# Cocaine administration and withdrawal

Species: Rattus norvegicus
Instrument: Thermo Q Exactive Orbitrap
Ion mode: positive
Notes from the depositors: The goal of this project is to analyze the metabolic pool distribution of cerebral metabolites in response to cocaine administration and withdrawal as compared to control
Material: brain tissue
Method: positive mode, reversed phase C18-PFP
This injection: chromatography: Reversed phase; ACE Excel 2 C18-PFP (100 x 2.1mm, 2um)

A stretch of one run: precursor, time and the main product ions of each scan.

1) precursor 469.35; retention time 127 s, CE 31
   peak_mz  Rel. Int.
    156.18          5
    157.13         69
    158.17          5
    185.05        100
    186.10          8
    234.99          7
    255.99         11
    280.31          6
    419.15          4
    423.34          7
    447.89          9
    450.23         10
    451.40         23
    454.06         10

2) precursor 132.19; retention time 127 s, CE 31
   peak_mz  Rel. Int.
     86.13        100

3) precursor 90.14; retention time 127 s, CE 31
   peak_mz  Rel. Int.
     59.08          5
     60.49         10
     61.47         57
     62.10         82
     72.10        100
     73.18          6
     90.21          4

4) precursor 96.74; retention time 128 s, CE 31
   peak_mz  Rel. Int.
     55.05         10
     68.04          3
     69.15        100
     79.16         43
     81.33          6
     97.12         10

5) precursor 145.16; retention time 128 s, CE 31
   peak_mz  Rel. Int.
     85.12        100
     86.14          6
     99.12          4
    103.17          5
    127.06         52

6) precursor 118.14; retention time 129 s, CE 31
   peak_mz  Rel. Int.
     72.13        100

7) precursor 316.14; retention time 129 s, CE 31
   peak_mz  Rel. Int.
    270.11        100
    271.10         14

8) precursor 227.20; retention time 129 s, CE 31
   peak_mz  Rel. Int.
    100.21          6
    129.11          5
    209.19        100
    210.28          3

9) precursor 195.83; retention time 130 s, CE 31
   peak_mz  Rel. Int.
     70.15          5
     89.15          3
    133.09          3
    137.13          3
    138.14         13
    150.10          2
    151.13          4
    154.04          5
    163.97        100
    177.08          5
    178.10          7
    179.08          8

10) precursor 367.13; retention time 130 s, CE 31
   peak_mz  Rel. Int.
    229.16         12
    271.21          4
    331.23         11
    349.12        100

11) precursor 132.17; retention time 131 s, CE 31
   peak_mz  Rel. Int.
     86.13        100

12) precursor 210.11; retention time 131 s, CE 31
   peak_mz  Rel. Int.
    191.11         28
    192.11        100
    193.19         43
